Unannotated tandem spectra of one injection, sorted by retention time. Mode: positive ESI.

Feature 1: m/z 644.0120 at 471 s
155.0143 4
221.0956 8
254.0911 4
261.0892 6
270.1484 6
284.2836 4
287.0682 6
319.1272 4
332.2643 7
337.0935 7
360.1433 6
360.9238 4
367.3876 3
391.2957 5
407.3336 10
431.2464 5
457.3788 3
502.3394 5
512.3219 5
528.2141 7
531.2811 7
547.4584 4
563.2013 3
569.3599 5
607.4233 5
625.4218 5
640.8787 6
641.4337 100
641.9352 57
642.4403 17

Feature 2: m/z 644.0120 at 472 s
103.0609 7
211.1455 3
249.0910 7
283.1245 6
289.2039 7
291.1239 6
331.9617 6
362.2264 5
369.3836 8
407.2056 5
409.1008 4
433.1455 7
442.3273 5
515.3788 5
547.3798 4
562.3674 5
632.9739 6
634.0742 4
641.4347 100
641.8653 6
641.9330 90
642.4315 47

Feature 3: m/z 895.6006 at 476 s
124.0406 9
126.0547 13
150.0557 30
156.0406 45
168.0728 17
196.0240 8
198.0516 72
206.0236 15
230.0227 7
239.2339 10
256.8232 7
259.1671 9
266.0147 11
266.0463 17
273.0597 8
284.0533 16
284.2864 7
287.0724 8
297.2976 8
304.1168 8
305.0899 23
323.0994 97
324.0999 8
341.1094 100
341.1692 11
342.1133 14
381.2993 7
404.8586 9
433.1986 7
439.2426 10
493.3410 8
533.2418 7
535.2128 8
564.0966 8
591.3660 13
758.5515 8

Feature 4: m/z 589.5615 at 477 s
103.0520 4
105.0683 19
188.0101 4
234.1492 3
244.1019 4
245.9259 3
269.1362 4
284.3030 8
306.2766 100
307.2769 16
325.1523 3
403.2046 6
421.1543 3
476.0222 5
541.9276 5
572.3680 4
587.0479 3

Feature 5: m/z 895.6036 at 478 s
121.0937 7
150.0484 7
150.0711 6
156.0439 21
168.0651 28
169.0704 12
198.0508 71
206.0189 15
207.0231 6
224.0329 6
227.1794 6
248.0327 10
263.0774 11
266.0453 9
274.1512 6
284.0479 30
290.1494 11
291.1500 6
305.0945 26
323.0964 96
341.1068 100
342.1194 15
342.9884 7
343.1088 7
414.2651 7
461.3221 7
469.2106 7
501.3433 7
537.2504 7
545.3992 6
554.5148 6
561.4042 6
712.2838 7
721.4876 6
857.3263 7
876.5710 7

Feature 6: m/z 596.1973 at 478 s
105.0698 11
107.0652 11
121.0238 7
157.0977 8
159.1071 7
165.0887 7
166.9833 8
167.9906 10
172.9682 7
175.1116 7
177.0916 13
187.1097 10
191.1403 80
205.0959 8
221.0913 9
223.1124 7
228.0987 7
246.1553 9
246.9962 7
268.0842 9
270.1464 8
271.1873 12
277.1370 8
291.1574 20
297.2885 13
310.3023 8
311.1545 8
324.1881 7
333.1314 7
336.2133 9
446.0882 23
447.0970 18
451.3132 7
454.3055 10
540.1398 9
596.1970 100

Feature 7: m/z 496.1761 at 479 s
103.0520 9
115.0406 4
118.9867 3
119.0831 100
120.0842 10
123.0451 4
166.9821 4
167.9936 4
195.1114 4
224.1571 4
227.1124 4
237.0720 4
243.1136 3
260.0066 4
300.0509 19
301.0557 6
315.1731 5
378.0155 3
378.0976 36
379.0993 9
380.1021 5
388.2184 4
418.1276 8
494.2791 3
496.1758 55

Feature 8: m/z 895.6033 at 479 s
141.1015 12
150.0546 19
156.0402 79
168.0658 71
177.0714 11
186.0757 9
189.0712 10
195.0601 9
198.0526 70
198.8683 10
199.0558 17
206.0065 9
225.0893 12
248.0304 28
249.2052 12
266.0411 25
284.0491 63
284.1207 10
289.1380 10
297.1278 9
305.0911 11
306.0291 9
323.0970 73
324.0977 27
341.1088 100
353.1538 9
397.3481 10
423.2963 9
478.2212 9
508.3296 10
520.8199 9
537.5018 11
619.1877 11
621.3545 9
631.3633 11
643.0170 10

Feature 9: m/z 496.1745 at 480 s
103.0532 17
119.0827 100
119.1117 5
129.0706 5
131.0470 5
157.0916 5
164.1552 6
166.9949 6
167.9908 8
179.9342 4
197.0746 4
197.1267 5
205.1032 4
223.1444 6
231.1161 5
232.1178 4
233.1509 4
246.1301 3
247.1077 5
248.1112 5
249.0504 5
300.0502 5
315.1711 4
329.1882 8
329.7950 4
368.3432 7
378.0941 23
389.3200 3
420.1507 3
477.2029 3
493.2671 4
493.8405 5
494.2896 5
494.5631 3
496.1728 60

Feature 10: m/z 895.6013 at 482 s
109.0261 12
150.0539 25
156.0388 66
167.9971 15
168.0646 76
168.1799 19
171.1195 15
180.0400 14
181.0899 11
195.0958 13
198.0479 42
198.0774 19
199.0529 14
206.0172 28
248.0275 35
262.1490 13
266.0409 28
284.0547 98
289.1331 10
305.0878 23
322.1292 15
323.0622 11
323.1045 100
324.1043 24
341.1113 65
342.1090 12
345.1899 19
385.2317 13
537.3391 11
589.2910 12
618.3328 13
635.2852 11
665.2988 12
835.5716 12
863.0861 14
893.4932 12

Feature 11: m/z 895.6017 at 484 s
126.0557 11
147.0665 7
156.0444 21
157.0412 8
168.0668 48
177.0882 7
184.0768 16
198.0507 63
245.8167 8
266.0177 8
266.0454 11
284.0528 47
289.1432 12
299.2466 7
300.9221 7
305.0816 9
323.0672 16
323.0968 84
341.1097 100
341.1685 8
342.1058 16
343.1058 11
349.1604 13
375.1802 8
401.1546 7
447.2533 7
462.7634 7
469.2545 8
517.0714 7
517.2485 8
609.3926 11
670.4668 7
777.5199 11
867.4936 7
893.4553 8
895.5934 16

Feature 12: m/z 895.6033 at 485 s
150.0506 31
156.0315 17
156.0483 20
165.1051 16
168.0678 35
186.0737 17
198.0454 49
203.0239 18
205.9767 12
206.0131 21
241.1676 21
263.0710 15
266.0373 13
284.0243 12
284.0543 71
305.0888 16
306.2436 12
307.0972 12
323.0981 67
324.1114 17
325.1046 12
339.7979 16
341.1090 100
342.1098 21
357.1569 14
359.1897 22
450.1935 18
481.2055 15
501.3186 12
503.2616 12
563.5082 15
584.2743 17
630.5906 11
702.3687 12
723.4112 14
835.4863 19

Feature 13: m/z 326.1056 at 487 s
115.9625 4
128.1002 6
165.9760 47
166.9834 40
167.0213 7
167.9854 9
168.9755 5
189.0151 6
199.9640 100
200.9649 5
201.9590 4
203.8833 4
211.1086 4
215.1341 4
231.8937 5
242.2499 34
243.2465 6
307.2387 6
324.2172 4
324.3271 5

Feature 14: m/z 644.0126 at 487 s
121.0250 10
173.0761 14
174.1290 11
238.1123 10
249.0813 8
255.1194 11
256.1266 10
267.0865 10
285.0766 12
294.1291 11
310.3023 15
311.3064 17
324.1615 12
332.2911 100
333.2948 54
333.3303 10
333.7487 7
336.3336 12
381.2686 8
390.9767 12
400.2343 8
410.2620 9
410.2855 8
459.3382 8
460.3023 10
474.3244 10
479.2786 7
496.3123 9
504.4211 7
516.0798 9
530.2337 8
563.3217 10
583.3712 9
628.4205 7
641.3907 9
641.9421 16

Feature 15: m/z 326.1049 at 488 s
123.1156 18
124.0148 10
141.0698 9
144.0527 7
165.9783 28
166.0168 14
166.9798 22
167.9774 9
168.9809 7
169.0208 9
173.1008 4
199.9651 100
200.9662 10
201.9200 9
242.2418 32
243.2383 11
243.8787 8
266.1372 6
268.2158 4
287.0473 7
310.3536 7
324.2383 6

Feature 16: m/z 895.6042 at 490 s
108.0458 17
127.0358 12
138.0829 14
148.1000 12
150.0583 19
156.0405 47
168.0631 49
169.0601 10
171.0738 16
196.1688 10
198.0496 43
206.0260 11
207.1114 18
266.0411 30
281.1267 10
282.2762 13
284.0482 53
285.0534 14
305.0890 20
323.0962 100
341.1108 68
348.9951 10
389.0930 10
430.0020 10
438.1841 13
469.2158 9
487.2309 9
491.2827 11
508.3377 10
558.3719 11
563.2053 11
582.3179 14
637.3721 11
742.2679 11
893.5198 9
895.6042 9

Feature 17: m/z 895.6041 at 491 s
117.0658 14
156.0400 46
159.1137 12
168.0648 40
180.0116 12
198.0529 9
207.1060 8
221.1990 9
266.0475 9
275.1261 10
284.0483 27
285.0490 13
305.0987 19
309.0849 12
311.2574 8
318.9334 10
323.0976 78
323.1839 9
324.0985 17
341.1085 100
342.1050 8
343.1271 29
355.0351 13
358.0951 9
504.2717 9
529.3192 16
551.3467 8
580.2440 9
593.1445 10
635.2852 12
835.4843 12
854.4030 8
861.6903 9
891.5366 9
893.4763 14
893.5474 16

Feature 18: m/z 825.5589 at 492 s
98.0592 7
106.0439 6
126.0529 32
134.0579 7
142.0232 8
151.0873 30
164.1447 7
166.0246 19
184.0347 34
206.0223 58
224.0318 13
249.0602 90
250.0548 8
268.2580 13
285.1022 8
308.2581 22
309.2608 10
309.2891 9
332.2582 8
350.2667 100
351.2708 25
352.2797 8
357.2928 6
368.2874 6
375.2950 19
430.2295 25
431.2364 10
448.2440 48
466.2577 29
473.2821 46
474.2773 9
491.2899 21
492.2923 13
509.2907 42
510.2914 6
823.4623 6

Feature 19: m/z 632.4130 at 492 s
189.1183 6
193.0856 7
211.0957 16
212.0931 8
215.1795 7
216.1137 7
223.9156 9
225.0349 5
231.1130 7
244.1338 6
262.1401 6
263.0425 8
266.1373 17
268.1223 9
273.1135 9
290.2095 6
293.1696 15
308.1113 6
325.2213 7
345.1757 7
375.1332 6
375.2827 6
446.2406 6
460.2655 20
463.2923 8
514.3145 8
516.3227 8
520.2837 8
523.2500 6
552.4233 7
572.3886 58
629.2725 11
629.3788 6
630.2156 6
630.4158 6
632.4136 100

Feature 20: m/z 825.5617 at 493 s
126.0552 39
134.0566 9
142.0263 9
151.0843 18
166.0264 9
175.1268 6
183.0605 6
184.0356 30
206.0215 43
207.0307 11
217.1017 7
231.0543 10
232.0267 6
249.0597 59
250.0614 15
256.0541 6
268.2544 6
269.2657 16
332.2605 9
350.2655 100
351.2681 16
375.2236 6
375.3077 6
430.2368 31
431.2408 6
447.2405 6
448.2347 17
456.2699 6
466.2530 28
473.2705 16
491.2870 26
509.3055 25
510.3035 10
535.1662 6
575.5099 6
823.4745 14

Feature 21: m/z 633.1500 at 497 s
145.1046 17
169.9833 14
175.0735 18
204.1348 19
205.1258 56
211.1232 18
216.1061 13
221.1188 15
233.1221 23
248.1245 75
249.1265 26
261.1449 13
264.1918 16
266.1390 68
266.9894 17
274.2261 14
284.1450 18
293.1702 100
294.1766 40
308.1453 17
309.1561 16
342.0280 14
357.2526 14
359.0764 16
361.0262 28
402.1843 14
406.1403 16
452.1429 15
460.2666 32
477.3074 20
479.2423 13
524.3502 14
572.3938 15
575.4039 19
631.4163 26
633.1548 64

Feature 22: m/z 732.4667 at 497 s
101.0576 6
144.1100 6
203.1725 6
230.1122 8
233.1629 7
242.1500 6
244.2177 7
247.1281 5
260.1640 17
278.1751 7
288.1621 7
306.1660 38
307.1701 7
308.1786 5
308.2958 6
323.1693 6
352.2274 5
371.7112 6
425.7179 6
478.2799 6
483.2847 5
486.2893 9
500.2802 7
519.3751 7
560.3171 12
567.1959 6
571.3409 6
573.4879 9
612.4170 6
616.2849 5
672.4365 28
672.4904 6
728.4951 5
729.5367 6
730.5668 6
732.4661 100

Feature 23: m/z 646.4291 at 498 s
117.0731 4
181.1208 5
188.1438 4
207.1364 11
216.0968 5
218.1508 3
232.1279 4
234.1455 27
235.1492 6
256.2588 5
256.2766 4
260.1300 4
262.1397 15
280.1523 25
302.1309 3
308.1530 7
310.3080 27
316.2321 4
318.3155 4
321.2448 4
330.2386 4
337.9633 4
338.3421 24
362.1553 3
391.1488 4
422.1786 11
445.3359 4
474.2817 15
475.2903 5
476.2838 5
534.3043 13
536.3429 5
586.4070 17
587.4175 13
644.0248 4
646.4360 100

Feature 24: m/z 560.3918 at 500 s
153.0794 4
163.1102 6
168.0005 5
177.0849 6
179.0533 7
181.1187 5
199.0970 4
200.0984 4
207.1331 4
219.1741 4
225.1878 7
235.0923 5
236.1357 9
237.1330 8
265.1763 4
276.1122 6
277.1208 5
281.1705 8
311.3077 6
312.0429 4
334.1205 8
336.1424 14
386.2252 6
388.2557 6
408.0455 5
444.3236 4
446.2538 14
448.2654 33
449.2617 16
450.2734 10
487.3719 4
489.4082 5
500.3558 11
500.3886 7
558.3818 6
560.3849 100

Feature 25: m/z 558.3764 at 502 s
105.0691 19
118.0719 21
119.0851 22
129.0676 48
145.1260 25
150.1249 19
163.0730 23
165.0503 27
177.0840 23
190.1188 39
208.1272 35
218.0990 22
234.1106 52
236.1219 35
237.1319 28
245.2262 19
252.1214 24
254.1380 37
276.1138 64
303.1865 29
305.1560 38
316.1103 34
317.1147 19
334.1238 86
335.1337 23
388.2443 40
388.2730 25
402.2399 30
403.3880 25
446.2480 100
447.2560 23
448.2674 91
499.3524 24
500.3714 90
501.3632 53
558.3834 97

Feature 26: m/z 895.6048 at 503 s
98.0614 5
126.0525 11
142.0247 22
150.0539 21
151.0861 18
166.0249 10
168.0636 100
184.0370 35
193.0980 19
194.0999 4
198.0527 12
212.0966 4
224.0236 5
231.0482 8
236.0474 9
239.0541 4
248.0330 25
249.0312 3
249.0602 60
266.0435 34
273.0651 22
284.0514 34
291.0740 57
292.0724 10
305.0859 6
309.0879 35
310.0836 4
323.0977 16
327.0550 4
327.0977 47
328.1032 10
341.1064 8
448.7272 4
559.1519 4
560.3310 5
560.3892 9

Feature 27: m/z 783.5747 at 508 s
301.1380 4
393.2965 100
394.3005 26
395.3060 3
413.2656 61
414.2694 14

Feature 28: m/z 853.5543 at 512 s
119.0843 14
121.0996 13
142.0247 41
143.0270 24
150.0488 26
156.0519 18
168.0639 91
168.0871 13
169.9925 15
184.0339 50
184.1150 17
193.0994 35
206.0129 21
217.1022 17
229.0956 12
231.0209 14
231.0443 13
231.0649 13
247.1110 12
248.0363 12
249.0620 65
266.0387 26
268.0430 20
273.0620 20
274.0593 16
284.0515 100
285.0573 22
291.0727 53
309.0800 45
313.1174 13
327.1024 20
328.1040 16
437.2805 15
591.2711 15
595.9543 14
851.5014 21

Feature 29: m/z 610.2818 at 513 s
105.0660 3
189.1266 4
217.1537 7
258.1482 5
259.1479 4
276.1606 6
277.1666 7
281.1512 8
295.2040 100
296.2077 18
300.0442 4
316.0815 4
322.1604 3
336.1742 6
337.1763 3
356.1106 13
435.2891 5
444.2936 4
554.2322 4
555.2123 3
607.4290 7
608.3167 3
610.2808 22

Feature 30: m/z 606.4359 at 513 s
117.0650 13
119.0834 8
161.0753 7
177.0876 21
184.0687 7
189.1350 12
190.1219 18
197.0707 6
203.1046 9
217.1196 28
217.1634 9
219.1338 10
234.1450 10
235.1315 45
247.0542 6
258.1464 63
259.1488 15
276.1547 100
277.1594 10
289.0783 10
294.1736 7
295.1711 7
295.2027 98
307.1699 7
318.1709 7
322.1592 51
336.1803 15
356.1116 6
364.1667 28
365.1688 9
382.1935 12
434.2836 30
449.3289 7
494.3091 15
603.5629 7
606.4377 44

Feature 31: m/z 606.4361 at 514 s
133.0971 10
134.0992 7
138.1496 8
148.1088 6
177.0918 12
190.1190 17
193.1238 7
200.0967 6
207.1366 10
217.1222 65
230.1473 8
232.1396 6
235.1319 20
245.1101 12
248.1291 9
258.1156 9
258.1442 38
259.1525 8
276.1597 100
277.1611 29
294.1697 6
295.2044 21
304.1540 11
305.1491 12
322.1600 64
323.1684 35
336.1814 65
364.1739 24
382.1727 16
434.2900 57
435.2918 18
437.2496 6
448.3032 13
494.3040 9
604.3988 6
606.4327 51

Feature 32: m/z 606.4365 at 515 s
135.0802 7
147.1232 8
149.0935 23
162.0965 10
188.1505 6
189.1249 19
190.1231 10
207.1375 9
217.1195 37
218.1292 9
234.1477 10
235.1387 10
248.1263 9
258.1486 64
259.1508 8
276.1123 9
276.1571 100
277.1654 11
278.1759 12
281.1426 7
294.1761 8
295.2028 8
318.1649 12
322.1660 42
323.1614 13
336.1825 31
337.1814 10
364.1727 9
382.1871 14
434.2928 37
435.2874 9
448.2972 7
449.3132 10
487.3619 6
494.3122 10
606.4395 11

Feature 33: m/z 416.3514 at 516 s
107.0463 19
112.1152 9
149.0513 8
151.0349 11
164.0812 7
175.1390 8
181.0649 7
185.0580 6
210.2337 3
211.2207 8
219.9853 4
221.1548 7
228.1677 6
228.2299 100
229.2382 10
230.2399 4
261.2579 6
269.2380 6
280.9464 4
295.7932 4
301.1177 7
304.1734 6
310.3068 95
310.9148 3
311.3140 11
334.2719 7
369.3623 5
385.2502 8
386.3188 6
401.3178 4
414.2693 9
416.3525 13

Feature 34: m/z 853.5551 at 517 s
107.0465 13
109.0272 9
123.0513 11
126.0538 9
142.0272 12
144.0625 9
150.0516 16
151.0853 21
168.0649 100
169.0684 16
175.1500 9
184.0365 26
184.0851 9
186.0751 8
206.0191 23
232.0402 10
248.0302 20
249.0587 21
266.0412 12
271.1081 9
273.0579 20
284.0529 33
285.0764 9
291.0725 75
292.0683 12
309.0815 33
309.1361 11
310.0854 20
327.0919 49
338.1844 8
350.2590 10
409.1882 10
579.3737 8
737.5024 9
849.7393 9
851.5187 11

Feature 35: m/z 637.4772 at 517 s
117.0735 13
119.0870 18
127.0411 14
137.1342 11
142.1332 13
177.1411 12
191.1444 10
201.1656 19
205.1292 52
223.1500 33
224.1348 14
234.0941 11
251.1390 35
269.1486 100
283.1675 12
307.2020 15
311.1640 26
335.2216 11
335.2687 11
353.2014 14
354.2054 15
363.2589 20
381.2701 27
382.2496 11
395.3434 11
413.2037 14
423.2854 50
441.2965 11
442.2928 12
465.3309 36
493.3991 15
535.3906 10
553.4223 46
635.1375 13
635.3824 15
637.4770 41

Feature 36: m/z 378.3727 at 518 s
100.1051 10
109.1046 16
114.0891 20
121.1003 11
128.1021 11
131.0816 7
141.0663 12
149.0278 14
166.1531 10
198.1853 11
210.1812 7
212.1983 7
253.2370 8
269.1881 10
293.1917 7
296.3073 9
297.3028 13
306.2606 8
378.3694 100

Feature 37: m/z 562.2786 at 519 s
189.1269 6
233.1536 4
247.2041 100
248.2094 19
339.2324 3
356.1109 10
395.2935 5
506.2159 4
562.2811 14

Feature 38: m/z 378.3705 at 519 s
121.1002 15
125.0955 7
142.1209 13
149.1252 22
171.1158 15
177.1604 19
191.1790 14
193.0324 15
199.1496 14
223.2045 16
224.1965 14
238.2222 9
238.9628 9
248.1428 9
258.1798 11
262.2645 18
279.2099 7
279.2696 23
296.2000 30
296.2900 26
297.1905 7
297.3235 13
320.1930 11
321.2673 11
358.2551 9
376.0571 5
378.3705 100

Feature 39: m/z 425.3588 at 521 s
109.0989 8
127.9692 7
133.0998 4
169.0753 8
171.1122 6
184.2018 6
203.1794 2
215.1632 3
217.1970 6
219.1747 5
222.1924 3
223.1412 4
262.1670 4
282.2802 4
316.0500 4
366.2789 3
374.2982 2
376.2061 5
380.2444 4
391.1962 5
394.2485 5
403.3214 4
409.3475 8
423.3378 5
423.3705 2
425.3604 100

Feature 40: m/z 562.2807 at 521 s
133.1003 12
145.0869 10
169.1522 10
183.1208 9
184.8828 11
191.1362 9
201.0883 8
217.1034 9
233.1618 21
238.0038 8
245.1260 10
246.9673 9
247.2049 100
248.0881 10
248.1756 9
248.2166 13
260.0185 15
273.9784 13
282.2747 13
309.2462 11
310.3086 9
350.3365 7
374.2614 11
379.3671 9
410.2500 16
448.2588 9
451.1503 9
484.4064 14
505.3925 8
506.2194 9
522.3622 11
536.8505 16
559.1420 12
559.2111 10
559.5156 11
562.2813 30

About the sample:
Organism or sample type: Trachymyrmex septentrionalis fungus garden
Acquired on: maXis
Preparation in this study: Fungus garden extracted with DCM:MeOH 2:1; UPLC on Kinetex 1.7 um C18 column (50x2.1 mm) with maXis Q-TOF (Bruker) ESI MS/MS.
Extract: DCM:MeOH 2:1
Material: fungus garden
Method: C18 UHPLC, maXis Q-TOF ESI
Study: 20180213 NSF FGA metadata MassIVE
Repository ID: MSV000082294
